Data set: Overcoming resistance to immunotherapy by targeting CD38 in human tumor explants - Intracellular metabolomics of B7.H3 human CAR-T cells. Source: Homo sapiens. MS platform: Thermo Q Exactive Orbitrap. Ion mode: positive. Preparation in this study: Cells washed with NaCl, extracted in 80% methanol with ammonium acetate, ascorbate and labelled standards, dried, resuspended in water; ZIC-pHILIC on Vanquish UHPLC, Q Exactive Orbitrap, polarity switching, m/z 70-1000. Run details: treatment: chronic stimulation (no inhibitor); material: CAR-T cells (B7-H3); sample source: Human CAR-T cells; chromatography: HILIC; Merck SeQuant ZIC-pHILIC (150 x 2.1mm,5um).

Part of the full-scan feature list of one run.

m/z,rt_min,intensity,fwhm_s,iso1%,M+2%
241.082,2.37,1.8e6,23,13,-
308.124,2.37,5.6e5,30,-,-
139.123,2.37,5.3e5,17,-,-
277.043,2.37,4.0e5,21,-,-
220.072,2.37,2.4e5,29,-,-
199.072,2.39,1.6e6,16,11,-
223.072,2.39,2.2e5,29,-,-
279.109,2.39,2.1e5,35,-,-
138.079,2.41,1.5e6,12,-,-
139.087,2.41,1.1e6,37,-,-
169.086,2.41,3.6e5,53,-,-
308.088,2.41,3.2e5,29,-,-
155.045,2.43,6.6e5,16,-,-
154.050,2.43,6.3e5,19,-,-
168.079,2.43,5.7e5,22,-,-
167.090,2.43,4.7e5,10,-,-
173.129,2.43,3.7e5,23,-,-
193.098,2.43,3.5e5,22,-,-
178.061,2.45,9.1e5,14,-,-
201.076,2.45,4.8e5,13,-,-
241.119,2.45,3.8e5,34,-,-
123.092,2.45,2.0e5,17,-,-
203.103,2.47,1.5e6,20,-,-
121.076,2.47,8.9e5,17,-,-
144.066,2.47,6.4e5,17,-,-
85.040,2.47,5.1e5,14,-,-
428.131,2.47,4.4e5,24,-,-
271.056,2.47,4.0e5,22,-,-
160.076,2.47,3.5e5,12,-,-
190.062,2.47,2.9e5,14,-,-
364.075,2.47,2.9e5,24,-,-
209.081,2.47,2.7e5,14,-,-
152.071,2.47,2.7e5,48,-,-
293.038,2.47,2.7e5,21,-,-
329.134,2.47,2.6e5,20,-,-
295.140,2.47,2.5e5,73,-,-
276.196,2.47,2.4e5,35,-,-
286.090,2.47,2.2e5,16,-,-
230.212,2.47,2.2e5,114,-,-
240.093,2.47,2.1e5,24,-,-
135.067,2.47,2.1e5,14,-,-
270.316,2.47,2.0e5,34,-,-
308.098,2.47,2.0e5,15,-,-
177.066,2.48,7.4e5,31,-,-
124.076,2.48,6.7e5,10,-,-
171.066,2.48,3.3e5,15,-,-
203.055,2.48,3.3e5,22,-,-
198.053,2.52,1.9e6,12,-,-
165.066,2.52,1.2e6,34,-,-
317.075,2.52,6.8e5,19,-,-
220.082,2.52,6.2e5,13,-,-
172.097,2.52,3.9e5,36,-,-
237.087,2.52,3.1e5,52,-,-
261.048,2.52,3.0e5,38,-,-
200.092,2.52,2.6e5,21,-,-
277.082,2.54,5.6e5,16,-,-
285.108,2.54,5.1e5,26,-,-
109.076,2.54,4.9e5,24,-,-
158.081,2.54,3.4e5,33,-,-
280.093,2.54,3.3e5,44,-,-
258.109,2.54,2.9e5,22,-,-
120.068,2.54,2.8e5,19,-,-
185.045,2.54,2.5e5,16,-,-
153.066,2.56,1.7e6,21,-,-
222.040,2.56,1.2e6,15,13,-
295.093,2.56,8.7e5,23,-,-
236.103,2.56,7.8e5,37,-,-
255.061,2.56,7.8e5,20,22,58
183.113,2.56,4.8e5,28,-,-
173.137,2.56,4.4e5,23,-,-
138.092,2.56,4.1e5,17,-,-
299.088,2.56,4.0e5,38,-,-
287.088,2.56,3.7e5,26,-,-
265.111,2.56,3.2e5,21,-,-
145.050,2.56,2.9e5,17,-,-
203.082,2.56,2.3e5,34,-,-
229.199,2.56,2.2e5,38,-,-
208.061,2.58,2.2e5,6,-,-
213.124,2.58,2.0e5,26,-,-
182.082,2.60,1.4e6,14,-,-
139.050,2.60,7.3e5,43,-,-
110.060,2.60,3.0e5,19,-,-
157.072,2.60,2.5e5,22,-,-
148.061,2.60,2.0e5,13,-,-
268.129,2.62,1.4e6,37,-,-
271.043,2.62,7.3e5,12,-,-
113.035,2.62,5.9e5,10,-,-
175.087,2.62,4.2e5,13,-,-
230.066,2.62,4.0e5,14,-,-
351.167,2.62,2.6e5,42,-,-
245.077,2.62,2.1e5,14,-,-
127.039,2.62,2.1e5,14,-,-
103.087,2.64,1.7e6,9,-,-
127.050,2.64,1.5e6,13,-,-
112.076,2.64,3.5e5,30,-,-
243.106,2.64,2.3e5,19,-,-
173.079,2.66,1.6e6,14,-,-
116.017,2.66,6.5e5,11,-,-
286.104,2.66,2.8e5,23,-,-
229.071,2.68,1.0e6,13,-,-
